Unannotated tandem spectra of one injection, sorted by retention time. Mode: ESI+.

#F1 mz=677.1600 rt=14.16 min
m/z;Relative intensity
529.243;100
471.131;97
237.198;58
279.192;42
323.207;41
485.127;25
193.072;25
251.164;24
443.061;22
295.129;17
619.199;15
275.096;10
235.090;9
427.041;9
530.286;8
511.213;7
385.122;6
381.322;5
265.308;4
293.158;4
324.236;3
206.950;3

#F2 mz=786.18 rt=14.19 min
m/z;Relative intensity
767.502;100
768.619;66
591.809;51
776.359;32
777.414;29
725.400;27
749.139;22
769.436;21
773.323;21
753.202;20
607.417;19
751.581;17
752.294;16
619.459;16
774.144;16
511.498;15
715.471;15
726.104;15
742.678;13
728.494;13
697.475;13
741.558;13

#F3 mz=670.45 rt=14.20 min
m/z;Relative intensity
445.151;100
459.188;69
439.150;57
446.193;21
425.124;16
460.219;15
291.175;13
440.211;13
611.145;8
247.142;7
447.306;4
233.089;4
426.113;4
277.087;3
461.283;3
609.180;2

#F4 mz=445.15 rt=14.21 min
m/z;Relative intensity
233.057;100
247.113;91
277.113;50
213.104;45
357.167;40
291.126;40
199.147;20
343.094;18
234.114;13
248.141;10
191.151;8
358.206;6
177.106;6
387.204;5
344.177;4
292.144;4
235.022;4
278.136;2

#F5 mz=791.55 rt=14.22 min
m/z;Relative intensity
517.357;100
518.340;22
515.299;16
516.512;6
708.557;3

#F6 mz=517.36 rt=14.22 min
m/z;Relative intensity
243.139;100
185.062;62
299.239;47
355.282;34
354.349;29
241.042;28
203.076;26
413.333;26
258.968;22
461.462;19
327.114;15
427.379;13
421.324;8
447.101;8
507.331;7
357.310;7
262.924;7
323.131;6
487.195;5
328.219;5
425.270;5
356.420;5

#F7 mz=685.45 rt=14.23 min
m/z;Relative intensity
593.394;100
428.989;22
667.472;20
649.154;19
597.401;19
341.047;14
505.355;14
579.381;13
594.461;11
668.443;11
474.248;9
221.118;8
430.127;8
319.226;7
650.163;7
426.155;7
598.507;6
666.756;6
389.232;5
355.084;5
431.206;4
343.124;4

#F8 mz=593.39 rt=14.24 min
m/z;Relative intensity
505.345;100
319.315;41
487.392;32
297.205;30
401.370;14
469.446;11
323.365;10
451.411;8
279.307;8
325.267;6
233.187;6
221.117;6
431.357;6
413.439;5
350.294;5
225.227;5
291.310;5
311.296;5
575.285;5
349.222;5
237.246;4
263.106;4

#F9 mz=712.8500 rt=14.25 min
m/z;Relative intensity
677.097;100
678.209;21
653.333;13
694.658;10
695.415;7
485.153;6
633.262;6
439.390;5
693.505;5
696.806;4
427.166;3
652.652;3
670.115;3
495.497;3
666.168;3
365.250;3
681.194;3
699.043;3
467.428;2
705.059;2
649.700;2
682.069;2

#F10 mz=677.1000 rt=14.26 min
m/z;Relative intensity
529.235;100
471.176;55
237.094;30
279.135;29
323.113;27
485.228;25
193.107;20
295.187;16
443.052;13
619.287;10
530.242;10
472.307;8
427.176;7
251.094;7
444.131;5
441.426;5
293.085;5
324.261;4
238.074;4
486.397;4
511.281;4
275.124;4

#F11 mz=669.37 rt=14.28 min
m/z;Relative intensity
445.195;100
459.198;82
439.154;63
425.106;24
446.137;20
460.158;19
291.046;14
440.146;11
247.082;8
611.233;7
426.195;6
277.173;5
233.076;4
651.195;3
357.221;3
251.148;3
612.171;2
609.177;2
419.213;2

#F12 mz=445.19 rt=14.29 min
m/z;Relative intensity
233.071;100
247.128;71
277.133;48
357.214;33
213.077;27
291.197;23
343.181;20
199.075;12
233.917;7
190.950;6
344.331;4
248.116;4
358.265;4
177.080;3
235.207;3
437.930;3
387.162;2
170.934;2
125.029;2

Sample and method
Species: Pelagomonas sp.
MS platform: LTQ XL
Preparation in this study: Total lipid extracts of phytoplankton cultures analysed by LC-MS on an LTQ XL in positive ion mode.
Sample: extract: total lipid extract; medium: iron-free medium; method: LTQ XL, positive mode; strain: CCMP1756
Dataset: Eukaryotic marine phytoplankton cultures total lipid extracts positive mode
Repository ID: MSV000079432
